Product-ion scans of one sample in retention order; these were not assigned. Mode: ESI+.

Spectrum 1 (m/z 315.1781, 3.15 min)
pk 91.054 13, pk 98.975 6,
pk 105.032 8, pk 105.072 8,
pk 106.035 5, pk 107.049 100,
pk 108.052 10, pk 121.065 6,
pk 133.064 41, pk 134.069 9,
pk 143.084 5, pk 149.059 48,
pk 150.068 6, pk 151.043 6,
pk 153.053 6, pk 169.087 5,
pk 177.093 9, pk 178.959 5,
pk 191.107 13, pk 192.077 6,
pk 192.102 5, pk 206.092 6,
pk 211.074 5, pk 217.126 6,
pk 225.142 5, pk 233.105 5,
pk 245.150 8, pk 251.144 7,
pk 276.103 5, pk 279.139 6,
pk 283.099 9, pk 295.087 5,
pk 297.145 7, pk 313.138 6,
pk 313.164 10, pk 313.236 5

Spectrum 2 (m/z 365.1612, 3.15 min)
pk 105.034 75, pk 122.094 66,
pk 133.087 59, pk 139.035 62,
pk 147.047 59, pk 149.133 59,
pk 159.123 75, pk 162.068 62,
pk 164.077 62, pk 167.067 84,
pk 177.157 69, pk 193.153 69,
pk 235.137 100, pk 243.100 53,
pk 252.128 59, pk 265.001 62,
pk 267.099 72, pk 283.084 72,
pk 284.165 75, pk 301.097 66,
pk 309.168 53, pk 309.710 97,
pk 327.153 59, pk 347.161 59,
pk 363.123 69, pk 363.186 69,
pk 363.248 78

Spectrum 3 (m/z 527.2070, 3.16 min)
pk 95.018 5, pk 116.984 5,
pk 125.057 16, pk 138.033 6,
pk 139.038 6, pk 140.044 5,
pk 153.053 12, pk 154.058 7,
pk 155.071 8, pk 181.049 100,
pk 182.051 14, pk 183.065 6,
pk 185.081 28, pk 186.087 6,
pk 199.060 25, pk 209.083 5,
pk 234.074 6, pk 237.095 7,
pk 249.053 5, pk 275.092 8,
pk 283.080 6, pk 299.106 8,
pk 303.139 6, pk 310.176 5,
pk 325.093 18, pk 326.080 6,
pk 343.063 6, pk 343.104 30,
pk 344.132 6, pk 365.136 11,
pk 425.773 6, pk 485.060 5,
pk 497.030 6, pk 513.534 6,
pk 519.009 6, pk 525.260 12

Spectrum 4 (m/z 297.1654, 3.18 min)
pk 99.087 7, pk 105.070 13,
pk 107.050 20, pk 107.083 7,
pk 108.055 7, pk 114.133 7,
pk 127.076 7, pk 131.103 6,
pk 133.063 16, pk 134.072 17,
pk 141.096 6, pk 149.130 6,
pk 153.070 9, pk 175.120 9,
pk 179.180 7, pk 192.099 7,
pk 195.128 7, pk 204.096 6,
pk 205.083 8, pk 211.076 13,
pk 211.114 7, pk 224.085 7,
pk 237.089 23, pk 239.238 25,
pk 240.166 7, pk 240.247 7,
pk 257.247 100, pk 258.251 21,
pk 259.079 7, pk 261.126 11,
pk 266.109 7, pk 275.259 12,
pk 276.263 19, pk 279.140 23,
pk 280.139 8, pk 283.164 7

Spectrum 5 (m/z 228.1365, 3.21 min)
pk 91.056 5, pk 99.048 4,
pk 105.034 26, pk 106.036 6,
pk 109.106 4, pk 121.064 5,
pk 143.997 5, pk 149.060 100,
pk 150.025 7, pk 150.064 23,
pk 152.115 5, pk 166.048 4,
pk 167.070 5, pk 173.129 9,
pk 181.954 3, pk 184.135 5,
pk 186.955 7, pk 191.145 5,
pk 193.127 5, pk 211.095 8,
pk 213.124 4, pk 226.122 4,
pk 226.155 5

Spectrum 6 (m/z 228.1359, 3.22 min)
pk 95.085 4, pk 99.044 4,
pk 105.033 35, pk 106.039 5,
pk 127.112 5, pk 128.957 5,
pk 137.096 4, pk 149.060 100,
pk 150.063 26, pk 154.028 4,
pk 160.969 5, pk 166.890 5,
pk 171.100 4, pk 181.950 4,
pk 184.974 4, pk 186.955 9,
pk 191.111 4, pk 205.134 5,
pk 209.115 4, pk 209.151 4,
pk 209.195 5, pk 212.095 5,
pk 213.115 4

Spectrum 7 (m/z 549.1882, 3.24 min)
pk 115.957 8, pk 121.101 8,
pk 123.043 10, pk 131.971 9,
pk 138.033 10, pk 141.047 8,
pk 147.047 8, pk 157.071 11,
pk 181.050 19, pk 182.057 10,
pk 233.080 12, pk 234.056 10,
pk 235.116 8, pk 257.172 9,
pk 257.929 9, pk 260.865 8,
pk 298.952 10, pk 336.132 9,
pk 337.104 100, pk 338.110 9,
pk 339.108 8, pk 339.178 12,
pk 339.244 8, pk 345.114 8,
pk 367.981 8, pk 393.117 8,
pk 412.775 9, pk 439.185 9,
pk 445.160 8, pk 476.308 8,
pk 491.153 8, pk 495.653 9,
pk 503.291 8, pk 526.983 11,
pk 537.013 8, pk 546.155 9

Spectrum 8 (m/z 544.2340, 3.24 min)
pk 112.055 5, pk 123.039 5,
pk 125.060 5, pk 127.034 5,
pk 133.083 5, pk 139.039 9,
pk 151.933 5, pk 153.053 14,
pk 154.060 8, pk 155.070 7,
pk 159.088 5, pk 168.048 5,
pk 171.065 5, pk 181.049 100,
pk 182.052 10, pk 185.081 16,
pk 199.062 17, pk 208.095 5,
pk 213.014 5, pk 225.145 5,
pk 233.078 21, pk 241.072 10,
pk 269.046 5, pk 325.092 9,
pk 333.026 5, pk 335.146 5,
pk 337.105 25, pk 343.102 37,
pk 448.261 5, pk 480.488 10,
pk 489.484 6, pk 491.146 5,
pk 498.487 9, pk 502.533 6,
pk 507.499 10, pk 516.480 6

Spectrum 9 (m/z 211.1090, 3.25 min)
pk 105.034 29, pk 106.036 5,
pk 149.060 100, pk 150.063 12

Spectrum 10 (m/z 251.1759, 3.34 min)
pk 109.064 58, pk 113.057 53,
pk 124.927 53, pk 136.043 53,
pk 147.016 58, pk 160.053 50,
pk 185.096 78, pk 191.114 67,
pk 191.144 81, pk 195.111 61,
pk 199.080 36, pk 211.028 53,
pk 215.105 61, pk 217.172 56,
pk 229.073 67, pk 249.151 100

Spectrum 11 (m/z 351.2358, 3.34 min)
pk 122.101 82, pk 127.080 100,
pk 225.083 68, pk 235.097 86,
pk 279.157 82, pk 281.160 89,
pk 293.133 82, pk 296.191 68,
pk 309.126 68, pk 331.254 75,
pk 335.210 71, pk 349.163 61,
pk 349.190 96

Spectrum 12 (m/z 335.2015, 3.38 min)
pk 123.039 86, pk 125.063 68,
pk 145.099 71, pk 149.057 75,
pk 173.053 100, pk 181.051 86,
pk 199.030 71, pk 207.060 64,
pk 235.095 46, pk 251.094 79,
pk 255.171 79, pk 264.170 68,
pk 278.991 71, pk 295.041 71,
pk 299.185 57, pk 313.110 64,
pk 313.177 89, pk 326.190 86,
pk 327.689 71

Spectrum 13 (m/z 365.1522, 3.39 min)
pk 107.049 48, pk 115.048 48,
pk 143.096 50, pk 158.062 52,
pk 174.059 46, pk 187.070 52,
pk 202.099 41, pk 212.014 54,
pk 225.122 48, pk 233.084 41,
pk 243.096 50, pk 244.111 41,
pk 245.150 54, pk 251.125 100,
pk 252.090 52, pk 281.044 43,
pk 283.077 48, pk 286.089 43,
pk 304.102 43, pk 307.145 37,
pk 308.155 43, pk 309.165 57,
pk 316.249 46, pk 317.239 46,
pk 322.104 37, pk 363.184 87

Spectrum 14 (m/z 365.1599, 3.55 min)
pk 105.069 49, pk 118.038 62,
pk 119.086 54, pk 137.094 56,
pk 159.053 49, pk 162.063 56,
pk 167.071 100, pk 189.074 72,
pk 204.076 49, pk 205.083 49,
pk 210.119 51, pk 212.993 49,
pk 231.091 54, pk 231.130 51,
pk 241.160 62, pk 260.075 64,
pk 275.970 51, pk 281.230 59,
pk 285.279 49, pk 321.118 56,
pk 333.080 67, pk 335.235 51,
pk 363.221 49

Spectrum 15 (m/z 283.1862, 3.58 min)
pk 97.063 7, pk 103.077 6,
pk 107.049 100, pk 108.052 8,
pk 109.055 4, pk 109.072 5,
pk 116.117 4, pk 121.101 5,
pk 125.099 7, pk 131.101 4,
pk 133.065 11, pk 139.984 5,
pk 147.078 12, pk 148.082 4,
pk 149.135 4, pk 150.140 4,
pk 157.046 4, pk 163.146 4,
pk 166.066 4, pk 175.110 4,
pk 181.045 4, pk 181.122 4,
pk 189.093 4, pk 189.127 23,
pk 190.133 7, pk 197.112 7,
pk 201.131 4, pk 214.100 5,
pk 229.886 4, pk 231.181 5,
pk 247.245 9, pk 251.147 4,
pk 252.071 4, pk 264.121 4,
pk 265.250 4, pk 281.187 4

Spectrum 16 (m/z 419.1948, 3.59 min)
pk 105.069 9, pk 115.054 15,
pk 117.070 12, pk 128.062 9,
pk 143.049 13, pk 145.064 17,
pk 149.055 9, pk 156.057 19,
pk 167.073 10, pk 167.136 9,
pk 173.060 32, pk 174.061 14,
pk 175.073 15, pk 187.072 10,
pk 190.061 16, pk 202.067 9,
pk 203.073 14, pk 205.087 100,
pk 206.096 12, pk 217.085 49,
pk 223.099 13, pk 234.071 10,
pk 235.096 25, pk 236.106 10,
pk 239.076 14, pk 245.140 10,
pk 247.092 13, pk 259.070 9,
pk 265.107 24, pk 295.100 9,
pk 330.112 22, pk 331.117 12,
pk 371.146 12, pk 383.150 45,
pk 384.151 10, pk 401.161 27

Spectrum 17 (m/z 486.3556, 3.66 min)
pk 103.074 63, pk 129.091 60,
pk 147.103 100, pk 159.113 54,
pk 166.087 60, pk 185.042 86,
pk 209.077 54, pk 217.145 66,
pk 218.148 60, pk 221.135 60,
pk 225.145 69, pk 227.070 74,
pk 231.057 66, pk 233.087 54,
pk 259.076 54, pk 261.112 60,
pk 261.134 71, pk 280.211 63,
pk 286.045 71, pk 297.122 60,
pk 300.028 66, pk 309.192 63,
pk 324.117 80, pk 335.002 60,
pk 352.159 71, pk 378.072 77,
pk 388.671 57, pk 409.168 69,
pk 411.136 57, pk 417.266 63,
pk 433.251 57, pk 434.233 63,
pk 448.328 69, pk 451.258 89,
pk 470.308 71, pk 484.312 94

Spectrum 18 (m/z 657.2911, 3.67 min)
pk 107.054 10, pk 115.055 14,
pk 125.058 11, pk 131.085 14,
pk 141.091 10, pk 181.050 100,
pk 201.091 10, pk 215.077 10,
pk 233.087 10, pk 237.138 10,
pk 265.146 11, pk 273.148 9,
pk 280.167 9, pk 287.055 10,
pk 288.164 11, pk 298.148 14,
pk 301.093 13, pk 301.849 11,
pk 309.180 9, pk 321.141 13,
pk 325.084 15, pk 326.096 10,
pk 339.154 15, pk 343.100 49,
pk 365.140 14, pk 377.235 10,
pk 388.158 13, pk 399.744 12,
pk 400.177 10, pk 405.170 14,
pk 459.195 10, pk 466.187 10,
pk 466.951 10, pk 507.312 10,
pk 607.599 12, pk 651.932 12

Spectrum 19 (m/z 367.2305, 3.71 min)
pk 123.041 5, pk 133.094 6,
pk 137.091 5, pk 145.101 6,
pk 183.101 5, pk 195.099 15,
pk 203.072 5, pk 210.059 6,
pk 217.122 5, pk 245.153 5,
pk 258.133 6, pk 267.147 5,
pk 295.018 5, pk 323.227 6,
pk 333.169 4, pk 351.182 4,
pk 365.134 100, pk 365.197 8

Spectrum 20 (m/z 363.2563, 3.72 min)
pk 106.038 56, pk 123.080 72,
pk 153.124 59, pk 159.078 63,
pk 163.083 75, pk 163.108 59,
pk 164.074 100, pk 165.081 63,
pk 178.087 72, pk 181.053 53,
pk 189.077 69, pk 195.072 63,
pk 203.112 84, pk 211.100 69,
pk 212.103 66, pk 218.145 66,
pk 223.097 66, pk 243.101 47,
pk 248.081 63, pk 275.182 72,
pk 308.190 63, pk 323.799 91,
pk 342.986 78, pk 347.183 56,
pk 361.158 75, pk 361.269 59

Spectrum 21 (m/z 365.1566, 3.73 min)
pk 121.969 56, pk 123.042 88,
pk 125.096 62, pk 137.094 59,
pk 163.077 59, pk 168.922 56,
pk 181.085 88, pk 195.095 100,
pk 209.123 59, pk 229.100 59,
pk 243.098 50, pk 245.069 68,
pk 249.139 59, pk 267.157 62,
pk 285.284 53, pk 293.216 53,
pk 318.114 71, pk 333.214 59,
pk 342.725 65, pk 363.175 59,
pk 363.218 62

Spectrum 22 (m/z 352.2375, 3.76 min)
pk 93.068 63, pk 97.966 69,
pk 103.077 81, pk 119.082 69,
pk 123.942 63, pk 129.065 100,
pk 135.081 63, pk 147.097 66,
pk 181.087 78, pk 191.127 63,
pk 225.098 72, pk 228.126 63,
pk 271.268 66, pk 277.177 81,
pk 325.102 84, pk 331.160 69,
pk 333.209 44, pk 336.215 59,
pk 349.194 56, pk 350.197 88,
pk 350.728 59

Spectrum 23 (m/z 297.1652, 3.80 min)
pk 95.081 9, pk 111.079 14,
pk 128.060 10, pk 132.055 9,
pk 133.096 9, pk 135.124 10,
pk 149.128 9, pk 153.131 9,
pk 154.078 9, pk 158.975 21,
pk 181.101 10, pk 187.174 9,
pk 199.076 15, pk 200.058 13,
pk 200.987 14, pk 201.997 10,
pk 202.076 11, pk 209.118 22,
pk 211.075 11, pk 215.070 9,
pk 228.078 9, pk 235.167 9,
pk 237.089 9, pk 238.087 15,
pk 239.238 20, pk 251.141 15,
pk 257.249 100, pk 258.255 15,
pk 264.112 9, pk 275.259 19,
pk 276.238 9, pk 277.177 11,
pk 278.184 9, pk 279.139 19,
pk 280.141 11, pk 286.132 10

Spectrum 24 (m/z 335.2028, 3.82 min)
pk 109.064 58, pk 115.072 71,
pk 144.068 50, pk 149.065 55,
pk 150.063 100, pk 164.984 61,
pk 165.133 66, pk 167.071 47,
pk 171.116 58, pk 217.046 55,
pk 235.170 37, pk 273.174 53,
pk 280.158 50, pk 312.020 55,
pk 317.211 50, pk 328.103 55,
pk 333.203 34

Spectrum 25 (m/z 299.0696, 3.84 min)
pk 97.063 13, pk 101.056 8,
pk 103.073 8, pk 109.078 10,
pk 123.117 8, pk 135.117 10,
pk 139.025 8, pk 139.152 8,
pk 144.080 8, pk 149.130 9,
pk 158.975 15, pk 160.972 14,
pk 162.973 14, pk 163.150 9,
pk 164.043 8, pk 167.103 8,
pk 167.143 8, pk 177.090 11,
pk 200.990 18, pk 202.984 20,
pk 213.011 10, pk 237.215 10,
pk 239.237 23, pk 244.185 9,
pk 245.143 14, pk 255.012 12,
pk 257.006 19, pk 257.248 86,
pk 258.248 11, pk 261.118 11,
pk 269.081 14, pk 273.106 8,
pk 275.257 44, pk 277.271 8,
pk 285.171 10, pk 297.055 100

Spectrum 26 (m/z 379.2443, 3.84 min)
pk 102.090 45, pk 139.049 48,
pk 149.026 52, pk 167.108 45,
pk 187.108 45, pk 198.133 48,
pk 206.989 57, pk 222.124 55,
pk 238.122 52, pk 263.185 45,
pk 307.199 48, pk 343.174 50,
pk 343.255 48, pk 361.207 100,
pk 362.205 45, pk 363.183 48,
pk 363.215 36, pk 377.187 69

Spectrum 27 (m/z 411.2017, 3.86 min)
pk 117.995 8, pk 123.078 6,
pk 125.065 7, pk 125.094 7,
pk 149.060 10, pk 167.103 7,
pk 179.065 7, pk 181.058 8,
pk 203.135 7, pk 215.058 5,
pk 216.130 6, pk 217.085 100,
pk 218.085 19, pk 223.136 7,
pk 225.166 7, pk 230.088 8,
pk 245.134 9, pk 249.225 6,
pk 256.121 6, pk 274.005 7,
pk 297.071 8, pk 305.055 6,
pk 305.668 7, pk 335.221 7,
pk 351.138 7, pk 373.224 6,
pk 375.259 8, pk 395.122 6,
pk 395.260 6, pk 398.072 9,
pk 409.211 11, pk 411.196 11

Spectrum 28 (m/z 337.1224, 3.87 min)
pk 135.041 50, pk 141.094 60,
pk 153.092 48, pk 176.874 55,
pk 181.969 70, pk 208.141 48,
pk 217.963 52, pk 221.106 48,
pk 221.953 57, pk 239.974 75,
pk 249.053 55, pk 278.185 65,
pk 300.201 68, pk 313.031 42,
pk 322.166 50, pk 331.171 52,
pk 335.120 100, pk 335.178 87,
pk 335.223 90

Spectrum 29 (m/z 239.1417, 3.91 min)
pk 91.053 2, pk 95.052 3,
pk 95.089 4, pk 105.034 48,
pk 106.038 2, pk 109.101 3,
pk 129.090 3, pk 137.096 3,
pk 149.062 3, pk 151.111 3,
pk 163.075 100, pk 163.143 3,
pk 164.078 21, pk 172.991 3,
pk 178.999 3, pk 182.088 3,
pk 183.918 3, pk 191.149 3,
pk 193.114 3, pk 197.110 3,
pk 199.146 3, pk 205.124 3,
pk 208.965 3, pk 219.195 3,
pk 221.121 3, pk 223.168 3

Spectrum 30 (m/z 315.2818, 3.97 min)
pk 105.032 4, pk 149.022 4,
pk 149.060 14, pk 150.066 3,
pk 151.111 2, pk 177.060 3,
pk 205.123 3, pk 209.117 2,
pk 212.201 100, pk 213.203 17,
pk 214.208 2, pk 243.047 2,
pk 251.232 3, pk 254.958 2,
pk 266.138 3, pk 269.117 3

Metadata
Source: Homo sapiens
Mass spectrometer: maXis
Preparation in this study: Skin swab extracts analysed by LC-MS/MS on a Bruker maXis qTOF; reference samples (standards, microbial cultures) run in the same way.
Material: skin swab
Dataset: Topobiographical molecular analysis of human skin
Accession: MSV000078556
